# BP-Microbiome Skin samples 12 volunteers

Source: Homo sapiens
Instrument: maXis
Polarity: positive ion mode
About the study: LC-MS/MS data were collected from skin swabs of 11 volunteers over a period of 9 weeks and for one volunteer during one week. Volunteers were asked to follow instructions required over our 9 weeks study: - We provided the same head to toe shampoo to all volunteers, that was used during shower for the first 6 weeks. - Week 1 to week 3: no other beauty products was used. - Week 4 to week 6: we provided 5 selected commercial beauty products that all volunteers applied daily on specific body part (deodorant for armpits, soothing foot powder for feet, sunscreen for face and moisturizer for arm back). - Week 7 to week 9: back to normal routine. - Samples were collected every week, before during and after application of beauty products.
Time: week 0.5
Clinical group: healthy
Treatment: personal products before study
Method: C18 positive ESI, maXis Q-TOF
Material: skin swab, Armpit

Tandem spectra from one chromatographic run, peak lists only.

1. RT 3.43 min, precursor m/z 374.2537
m/z | 85.039 | 95.089 | 96.042 | 97.063 | 99.079 | 109.060 | 125.029 | 127.111 | 135.115 | 144.102 | 145.048 | 153.126 | 166.016 | 167.142 | 167.163 | 169.161 | 171.136 | 181.156 | 192.108 | 198.955 | 199.166 | 213.143 | 229.116 | 281.019 | 297.163 | 305.310 | 315.131 | 329.199 | 332.693 | 341.217 | 344.866 | 347.070 | 360.173 | 364.197 | 372.235 | 374.254
Abund | 60 | 72 | 40 | 111 | 68 | 56 | 57 | 62 | 186 | 63 | 58 | 64 | 62 | 52 | 52 | 53 | 86 | 46 | 60 | 63 | 108 | 44 | 66 | 53 | 97 | 46 | 54 | 45 | 54 | 57 | 48 | 45 | 75 | 50 | 42 | 999

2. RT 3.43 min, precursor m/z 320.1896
m/z | 95.084 | 95.101 | 99.077 | 100.083 | 109.100 | 116.013 | 143.113 | 161.097 | 164.927 | 177.028 | 181.159 | 195.118 | 199.171 | 199.811 | 199.906 | 200.176 | 201.190 | 206.998 | 223.137 | 230.011 | 233.075 | 257.154 | 273.045 | 301.087 | 303.253 | 303.288 | 304.147 | 304.185 | 320.189
Abund | 824 | 237 | 561 | 447 | 333 | 359 | 403 | 228 | 175 | 359 | 999 | 263 | 526 | 228 | 149 | 535 | 386 | 88 | 342 | 438 | 359 | 307 | 289 | 342 | 315 | 342 | 123 | 500 | 789

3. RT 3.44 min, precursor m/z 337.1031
m/z | 151.093 | 168.175 | 216.959 | 231.133 | 238.162 | 246.954 | 254.027 | 257.301 | 272.093 | 273.949 | 281.195 | 301.152 | 303.181 | 310.896 | 319.106 | 319.192 | 335.017 | 335.189 | 337.100
Abund | 424 | 310 | 433 | 389 | 177 | 513 | 300 | 521 | 672 | 53 | 513 | 566 | 177 | 477 | 424 | 345 | 203 | 398 | 999

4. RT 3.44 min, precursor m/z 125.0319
m/z | 96.055 | 125.033
Abund | 799 | 999

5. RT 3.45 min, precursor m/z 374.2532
m/z | 93.072 | 95.083 | 127.116 | 129.139 | 135.116 | 145.050 | 149.135 | 153.127 | 154.139 | 167.140 | 171.138 | 172.139 | 180.886 | 183.061 | 183.099 | 185.092 | 195.138 | 201.021 | 216.143 | 250.771 | 297.176 | 305.171 | 318.070 | 322.389 | 329.098 | 341.116 | 341.191 | 350.910 | 354.146 | 354.235 | 359.146 | 362.333 | 367.280 | 372.112 | 372.246 | 374.253
Abund | 53 | 45 | 65 | 30 | 55 | 47 | 47 | 141 | 49 | 50 | 59 | 53 | 50 | 34 | 31 | 35 | 82 | 57 | 43 | 39 | 41 | 41 | 53 | 48 | 34 | 41 | 40 | 45 | 23 | 35 | 36 | 30 | 32 | 26 | 48 | 999

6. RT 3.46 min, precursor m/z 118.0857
m/z | 94.007 | 118.088
Abund | 241 | 999

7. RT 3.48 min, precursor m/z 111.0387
m/z | 87.001 | 88.021 | 96.010 | 98.885 | 99.013 | 109.015
Abund | 749 | 999 | 946 | 565 | 841 | 657

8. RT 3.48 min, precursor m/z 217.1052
m/z | 89.049 | 109.102 | 153.094 | 173.082 | 174.093 | 181.057 | 181.162 | 183.104 | 183.134 | 194.954 | 199.072 | 217.106
Abund | 328 | 215 | 323 | 250 | 230 | 358 | 318 | 201 | 196 | 186 | 269 | 999

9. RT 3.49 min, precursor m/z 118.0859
m/z | 100.115 | 118.086
Abund | 164 | 999

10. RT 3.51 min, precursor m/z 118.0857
m/z | 116.965 | 117.060 | 117.961 | 118.085 | 118.107
Abund | 143 | 220 | 379 | 999 | 123

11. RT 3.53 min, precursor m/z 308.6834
m/z | 85.028 | 116.013 | 117.090 | 144.011 | 147.115 | 149.099 | 162.020 | 163.096 | 165.011 | 179.051 | 191.137 | 194.122 | 237.019 | 239.089 | 255.172 | 266.911 | 272.185 | 291.200 | 292.171 | 299.681 | 300.218 | 300.980 | 302.281 | 307.105 | 307.157
Abund | 496 | 322 | 307 | 378 | 433 | 606 | 354 | 385 | 590 | 999 | 47 | 472 | 401 | 488 | 236 | 299 | 307 | 566 | 378 | 503 | 440 | 448 | 228 | 417 | 417

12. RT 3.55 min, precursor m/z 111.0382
m/z | 79.016 | 87.004 | 88.028 | 90.035 | 91.028 | 97.012 | 97.028 | 99.009 | 100.031 | 105.013 | 108.957 | 111.042
Abund | 999 | 402 | 490 | 94 | 469 | 369 | 677 | 577 | 355 | 422 | 309 | 248

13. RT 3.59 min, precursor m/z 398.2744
m/z | 85.066 | 87.046 | 95.084 | 103.075 | 104.079 | 121.084 | 129.092 | 133.086 | 133.106 | 147.101 | 148.103 | 149.104 | 162.118 | 173.120 | 174.125 | 177.111 | 191.132 | 201.111 | 217.144 | 219.052 | 221.140 | 253.168 | 261.168 | 279.186 | 279.216 | 288.277 | 296.161 | 309.185 | 331.219 | 334.145 | 374.897 | 375.163 | 381.251 | 382.251 | 396.489 | 398.276
Abund | 39 | 35 | 29 | 95 | 24 | 29 | 128 | 64 | 29 | 191 | 49 | 32 | 27 | 34 | 37 | 32 | 37 | 28 | 32 | 34 | 33 | 36 | 35 | 39 | 33 | 27 | 33 | 24 | 28 | 33 | 40 | 25 | 152 | 34 | 53 | 999

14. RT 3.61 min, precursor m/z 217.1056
m/z | 111.050 | 112.047 | 159.119 | 174.976 | 183.142 | 185.087 | 191.142 | 200.098 | 217.105
Abund | 285 | 290 | 219 | 270 | 331 | 285 | 301 | 199 | 999

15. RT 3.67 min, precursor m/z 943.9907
m/z | 229.074 | 261.707 | 319.199 | 325.143 | 329.134 | 333.201 | 342.187 | 360.179 | 375.802 | 429.893 | 435.276 | 461.263 | 465.058 | 469.127 | 470.045 | 487.965 | 539.246 | 545.018 | 575.125 | 581.334 | 585.132 | 618.432 | 641.024 | 693.883 | 763.238 | 798.056 | 798.258 | 827.526 | 856.803 | 863.274 | 874.360 | 887.139 | 891.675 | 899.391 | 925.143 | 943.994
Abund | 221 | 60 | 144 | 225 | 156 | 177 | 136 | 52 | 88 | 112 | 197 | 180 | 68 | 52 | 177 | 269 | 128 | 116 | 160 | 104 | 104 | 76 | 180 | 201 | 100 | 217 | 197 | 116 | 128 | 165 | 217 | 197 | 136 | 144 | 116 | 999

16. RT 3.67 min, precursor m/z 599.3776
m/z | 133.086 | 141.090 | 181.055 | 204.111 | 223.161 | 284.254 | 343.118 | 357.134 | 365.158 | 369.127 | 370.840 | 405.177 | 408.035 | 409.197 | 424.260 | 430.128 | 479.257 | 486.184 | 488.193 | 509.262 | 516.755 | 521.919 | 524.288 | 526.735 | 534.782 | 539.177 | 553.254 | 553.984 | 559.011 | 565.171 | 566.448 | 567.319 | 581.205 | 590.859 | 596.278 | 597.337
Abund | 449 | 486 | 422 | 532 | 578 | 449 | 330 | 348 | 321 | 302 | 348 | 477 | 293 | 495 | 376 | 477 | 623 | 358 | 293 | 293 | 632 | 312 | 238 | 385 | 238 | 449 | 284 | 678 | 257 | 394 | 330 | 330 | 412 | 999 | 247 | 275

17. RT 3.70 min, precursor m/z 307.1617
m/z | 85.028 | 86.071 | 93.072 | 109.101 | 116.016 | 131.050 | 133.063 | 136.119 | 139.073 | 144.012 | 144.104 | 152.031 | 157.047 | 162.026 | 165.126 | 175.115 | 179.047 | 179.113 | 194.854 | 222.191 | 240.163 | 253.144 | 260.975 | 271.149 | 288.115 | 292.192 | 300.704 | 305.129 | 307.158
Abund | 226 | 292 | 510 | 452 | 379 | 496 | 401 | 460 | 357 | 496 | 387 | 387 | 379 | 445 | 372 | 270 | 423 | 270 | 277 | 401 | 262 | 518 | 226 | 445 | 262 | 335 | 598 | 379 | 999

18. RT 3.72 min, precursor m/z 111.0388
m/z | 100.035
Abund | 999

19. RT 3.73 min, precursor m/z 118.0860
m/z | 116.963 | 118.086 | 118.103
Abund | 176 | 999 | 263

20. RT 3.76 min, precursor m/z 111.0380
m/z | 88.026 | 96.010 | 99.018 | 100.035 | 105.909 | 105.940
Abund | 999 | 653 | 615 | 634 | 288 | 115

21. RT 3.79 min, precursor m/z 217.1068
m/z | 154.987 | 155.066 | 173.074 | 217.106
Abund | 294 | 410 | 301 | 999

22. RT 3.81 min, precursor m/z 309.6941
m/z | 76.020 | 81.068 | 83.084 | 84.087 | 85.032 | 103.077 | 116.012 | 144.011 | 147.108 | 159.117 | 161.129 | 162.022 | 162.115 | 163.030 | 171.017 | 178.884 | 179.049 | 179.138 | 180.048 | 180.066 | 181.044 | 225.943 | 232.177 | 250.198 | 253.166 | 259.186 | 262.235 | 272.132 | 279.152 | 286.203 | 290.211 | 296.256 | 297.219 | 298.196
Abund | 392 | 315 | 255 | 237 | 246 | 338 | 424 | 201 | 543 | 278 | 265 | 588 | 210 | 347 | 228 | 255 | 999 | 233 | 214 | 306 | 201 | 205 | 260 | 283 | 224 | 205 | 315 | 292 | 210 | 497 | 237 | 255 | 228 | 205

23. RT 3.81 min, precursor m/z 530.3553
m/z | 103.074 | 109.040 | 117.093 | 129.091 | 147.113 | 153.087 | 155.098 | 173.113 | 177.030 | 177.117 | 193.110 | 238.128 | 253.783 | 259.058 | 301.970 | 305.070 | 305.192 | 305.223 | 330.102 | 358.981 | 389.816 | 422.236 | 443.137 | 460.871 | 472.893 | 473.186 | 473.287 | 478.874 | 513.082 | 513.335 | 515.278 | 522.192 | 526.110 | 526.648 | 527.187 | 530.355
Abund | 252 | 76 | 183 | 109 | 96 | 114 | 74 | 97 | 72 | 104 | 84 | 62 | 76 | 91 | 119 | 55 | 69 | 86 | 92 | 55 | 71 | 59 | 67 | 55 | 67 | 76 | 57 | 76 | 60 | 124 | 59 | 62 | 96 | 74 | 72 | 999

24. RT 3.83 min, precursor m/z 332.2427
m/z | 105.029 | 135.114 | 142.857 | 142.937 | 144.107 | 145.047 | 145.068 | 149.057 | 230.125 | 251.019 | 255.159 | 265.037 | 281.226 | 288.952 | 289.135 | 290.895 | 293.130 | 298.880 | 315.142 | 316.127 | 317.684 | 329.214 | 332.242
Abund | 30 | 60 | 23 | 77 | 51 | 160 | 77 | 169 | 60 | 7 | 33 | 51 | 76 | 55 | 50 | 52 | 45 | 42 | 54 | 58 | 37 | 21 | 999

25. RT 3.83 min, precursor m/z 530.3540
m/z | 96.071 | 103.074 | 117.091 | 125.093 | 129.088 | 135.082 | 143.104 | 147.108 | 175.094 | 177.110 | 177.144 | 191.126 | 195.146 | 212.120 | 221.137 | 236.156 | 238.100 | 281.152 | 281.966 | 309.125 | 326.665 | 382.927 | 424.977 | 434.078 | 450.896 | 469.179 | 482.806 | 496.304 | 498.366 | 510.762 | 512.317 | 513.341 | 513.384 | 517.216 | 519.501 | 530.356
Abund | 120 | 159 | 387 | 122 | 175 | 192 | 142 | 125 | 173 | 181 | 120 | 145 | 142 | 145 | 184 | 156 | 139 | 100 | 134 | 97 | 203 | 120 | 156 | 131 | 178 | 184 | 114 | 150 | 103 | 109 | 181 | 111 | 153 | 114 | 109 | 999

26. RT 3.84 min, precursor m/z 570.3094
m/z | 103.983 | 133.086 | 137.050 | 155.071 | 165.098 | 190.160 | 197.119 | 215.177 | 240.891 | 255.207 | 261.130 | 315.011 | 316.031 | 336.796 | 339.116 | 353.180 | 382.312 | 383.098 | 394.307 | 413.260 | 414.320 | 430.325 | 442.142 | 453.217 | 454.352 | 463.245 | 510.284 | 510.333 | 512.290 | 532.339 | 535.996 | 541.006 | 552.945 | 553.321 | 566.386 | 570.311
Abund | 337 | 274 | 331 | 388 | 280 | 314 | 285 | 280 | 268 | 365 | 428 | 303 | 274 | 348 | 308 | 263 | 320 | 320 | 599 | 394 | 314 | 268 | 325 | 285 | 348 | 297 | 999 | 365 | 280 | 303 | 285 | 280 | 388 | 308 | 274 | 913

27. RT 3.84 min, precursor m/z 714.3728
m/z | 104.106 | 140.924 | 164.072 | 177.126 | 179.046 | 180.109 | 181.052 | 184.073 | 185.075 | 191.068 | 253.178 | 258.102 | 269.173 | 279.149 | 367.132 | 431.213 | 436.284 | 506.127 | 507.133 | 520.948 | 541.173 | 565.232 | 614.380 | 621.243 | 636.929 | 642.832 | 643.216 | 645.098 | 653.400 | 658.333 | 696.374 | 697.254 | 700.644 | 712.339 | 712.379 | 714.373
Abund | 144 | 89 | 92 | 132 | 142 | 144 | 124 | 467 | 127 | 159 | 164 | 109 | 129 | 127 | 124 | 112 | 142 | 97 | 132 | 112 | 102 | 80 | 189 | 97 | 89 | 80 | 99 | 92 | 147 | 92 | 199 | 184 | 112 | 139 | 171 | 999

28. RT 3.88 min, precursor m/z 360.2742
m/z | 96.090 | 99.040 | 104.104 | 105.038 | 116.021 | 121.099 | 124.964 | 143.104 | 144.014 | 145.015 | 153.050 | 162.025 | 163.073 | 163.144 | 164.018 | 179.050 | 179.147 | 181.160 | 182.057 | 184.074 | 184.114 | 185.077 | 186.078 | 187.148 | 201.041 | 243.092 | 258.109 | 280.266 | 283.194 | 284.123 | 301.118 | 308.193 | 344.069 | 353.271 | 358.198 | 360.273
Abund | 101 | 101 | 99 | 105 | 86 | 109 | 94 | 123 | 88 | 109 | 109 | 123 | 236 | 95 | 196 | 196 | 86 | 112 | 94 | 593 | 180 | 90 | 109 | 86 | 82 | 92 | 97 | 94 | 94 | 105 | 109 | 94 | 146 | 90 | 211 | 999

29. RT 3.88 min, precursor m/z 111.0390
m/z | 98.513 | 98.548 | 100.153
Abund | 999 | 71 | 135

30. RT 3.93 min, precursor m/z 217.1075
m/z | 101.058 | 111.046 | 125.094 | 183.137 | 217.108
Abund | 464 | 315 | 508 | 394 | 999

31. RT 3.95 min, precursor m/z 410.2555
m/z | 95.045 | 112.901 | 119.090 | 128.082 | 137.027 | 147.083 | 148.113 | 151.069 | 165.070 | 171.119 | 174.004 | 180.107 | 185.132 | 189.136 | 191.030 | 192.922 | 195.125 | 196.127 | 197.080 | 202.023 | 213.126 | 241.978 | 249.111 | 249.149 | 263.973 | 280.916 | 282.050 | 310.000 | 325.312 | 337.179 | 368.993 | 375.175 | 384.976 | 386.210 | 392.210 | 410.255
Abund | 89 | 173 | 158 | 130 | 245 | 314 | 40 | 187 | 187 | 141 | 158 | 222 | 127 | 130 | 107 | 115 | 179 | 144 | 173 | 193 | 83 | 155 | 173 | 121 | 176 | 179 | 158 | 49 | 158 | 124 | 107 | 104 | 124 | 207 | 112 | 999

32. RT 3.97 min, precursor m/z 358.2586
m/z | 95.086 | 99.079 | 104.104 | 105.036 | 109.069 | 137.057 | 141.073 | 151.152 | 154.947 | 162.022 | 163.025 | 163.074 | 164.022 | 164.080 | 164.939 | 173.129 | 175.092 | 179.048 | 184.071 | 186.233 | 195.101 | 197.161 | 245.121 | 253.210 | 258.108 | 262.007 | 269.163 | 298.234 | 299.184 | 300.201 | 309.095 | 341.155 | 341.232 | 351.744 | 356.246 | 358.259
Abund | 219 | 110 | 122 | 126 | 86 | 116 | 84 | 90 | 104 | 98 | 102 | 122 | 100 | 108 | 94 | 78 | 120 | 92 | 100 | 94 | 94 | 128 | 80 | 112 | 102 | 94 | 108 | 70 | 112 | 90 | 158 | 70 | 94 | 92 | 84 | 999

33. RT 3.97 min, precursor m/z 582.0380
m/z | 87.042 | 89.060 | 102.066 | 124.048 | 132.916 | 133.091 | 135.116 | 150.118 | 164.100 | 168.116 | 177.110 | 194.122 | 221.139 | 227.173 | 245.009 | 258.735 | 265.137 | 287.194 | 288.182 | 306.858 | 333.204 | 371.234 | 418.018 | 436.110 | 437.232 | 502.805 | 505.997 | 545.120 | 549.809 | 555.993 | 562.999 | 569.333 | 576.012 | 576.289 | 576.332 | 577.363
Abund | 215 | 818 | 291 | 220 | 234 | 258 | 296 | 282 | 296 | 330 | 999 | 234 | 210 | 201 | 229 | 272 | 291 | 263 | 268 | 234 | 296 | 220 | 196 | 244 | 225 | 296 | 311 | 234 | 277 | 225 | 282 | 349 | 301 | 258 | 263 | 287

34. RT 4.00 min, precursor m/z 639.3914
m/z | 81.036 | 89.060 | 111.044 | 122.064 | 133.086 | 133.104 | 135.100 | 139.073 | 176.111 | 182.065 | 184.074 | 197.779 | 205.151 | 210.113 | 221.141 | 223.155 | 234.144 | 261.138 | 265.137 | 283.167 | 295.009 | 299.172 | 333.876 | 339.069 | 341.162 | 344.172 | 378.853 | 558.828 | 559.227 | 595.002 | 595.196 | 633.383 | 633.727 | 634.117 | 634.393 | 636.041
Abund | 405 | 340 | 300 | 353 | 999 | 294 | 327 | 450 | 294 | 327 | 418 | 366 | 411 | 424 | 340 | 300 | 287 | 300 | 372 | 379 | 307 | 457 | 372 | 307 | 366 | 346 | 327 | 294 | 307 | 379 | 307 | 731 | 294 | 353 | 411 | 392

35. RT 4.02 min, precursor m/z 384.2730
m/z | 117.090 | 118.095 | 147.098 | 165.098 | 166.103 | 167.104 | 168.038 | 177.168 | 203.143 | 233.925 | 235.149 | 247.132 | 263.037 | 288.152 | 299.151 | 323.128 | 331.219 | 333.204 | 342.982 | 349.203 | 352.207 | 367.208 | 367.281 | 369.280 | 382.256 | 382.267 | 384.272
Abund | 543 | 579 | 508 | 447 | 96 | 482 | 622 | 464 | 421 | 53 | 491 | 464 | 500 | 377 | 210 | 359 | 430 | 359 | 394 | 456 | 315 | 333 | 614 | 307 | 359 | 430 | 999

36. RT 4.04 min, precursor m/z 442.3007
m/z | 97.065 | 103.074 | 103.093 | 104.076 | 114.102 | 117.090 | 131.109 | 147.101 | 148.108 | 165.169 | 175.184 | 177.118 | 183.064 | 191.129 | 193.046 | 213.167 | 219.155 | 226.036 | 226.946 | 235.152 | 247.170 | 250.041 | 253.147 | 267.197 | 341.217 | 357.220 | 382.021 | 382.083 | 383.032 | 385.011 | 385.093 | 385.136 | 425.313 | 440.288 | 440.522 | 442.301
Abund | 49 | 302 | 80 | 72 | 77 | 42 | 56 | 122 | 61 | 61 | 37 | 56 | 51 | 59 | 64 | 39 | 64 | 53 | 45 | 36 | 57 | 39 | 47 | 40 | 53 | 36 | 60 | 37 | 39 | 65 | 43 | 49 | 34 | 59 | 48 | 999

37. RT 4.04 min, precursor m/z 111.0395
m/z | 79.019 | 87.002 | 88.022 | 97.030 | 99.016 | 99.125 | 105.013
Abund | 571 | 632 | 550 | 734 | 999 | 418 | 703

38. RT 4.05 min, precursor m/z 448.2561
m/z | 87.043 | 95.087 | 105.070 | 109.114 | 123.113 | 133.095 | 151.111 | 162.024 | 164.016 | 167.140 | 169.122 | 170.121 | 174.949 | 175.889 | 179.050 | 181.043 | 191.178 | 213.111 | 215.187 | 223.200 | 225.045 | 233.186 | 251.201 | 252.224 | 269.210 | 327.222 | 332.827 | 337.102 | 338.908 | 344.216 | 379.240 | 428.986 | 430.128 | 430.235 | 446.221 | 448.260
Abund | 598 | 440 | 417 | 385 | 464 | 362 | 346 | 999 | 315 | 346 | 661 | 511 | 378 | 378 | 802 | 378 | 370 | 362 | 598 | 362 | 464 | 370 | 724 | 519 | 936 | 378 | 322 | 315 | 330 | 456 | 409 | 487 | 362 | 684 | 393 | 322

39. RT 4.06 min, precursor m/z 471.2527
m/z | 133.084 | 142.074 | 145.104 | 155.110 | 156.105 | 172.119 | 179.051 | 179.102 | 189.043 | 191.145 | 195.137 | 199.131 | 210.095 | 229.194 | 236.111 | 241.054 | 255.108 | 263.060 | 263.963 | 267.122 | 275.200 | 285.059 | 298.172 | 298.258 | 309.160 | 330.973 | 353.077 | 357.151 | 358.145 | 360.447 | 361.082 | 372.979 | 411.234 | 468.283 | 469.237
Abund | 482 | 482 | 560 | 405 | 594 | 517 | 999 | 500 | 396 | 448 | 414 | 448 | 181 | 293 | 387 | 431 | 500 | 457 | 431 | 482 | 508 | 207 | 448 | 525 | 594 | 336 | 525 | 870 | 370 | 474 | 379 | 319 | 482 | 457 | 637

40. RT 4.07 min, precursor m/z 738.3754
m/z | 104.106 | 105.107 | 132.983 | 133.081 | 147.120 | 184.077 | 349.232 | 353.021 | 373.663 | 376.377 | 385.140 | 416.832 | 449.108 | 463.251 | 465.105 | 481.950 | 499.098 | 523.214 | 523.301 | 530.149 | 541.214 | 559.269 | 621.060 | 628.334 | 640.023 | 643.135 | 666.776 | 683.434 | 688.839 | 700.328 | 701.028 | 720.388 | 729.057 | 730.426 | 736.370 | 738.377
Abund | 999 | 178 | 141 | 211 | 224 | 469 | 158 | 270 | 162 | 207 | 129 | 133 | 149 | 245 | 182 | 332 | 216 | 195 | 129 | 216 | 207 | 224 | 149 | 166 | 141 | 178 | 166 | 315 | 170 | 149 | 216 | 182 | 133 | 253 | 129 | 866
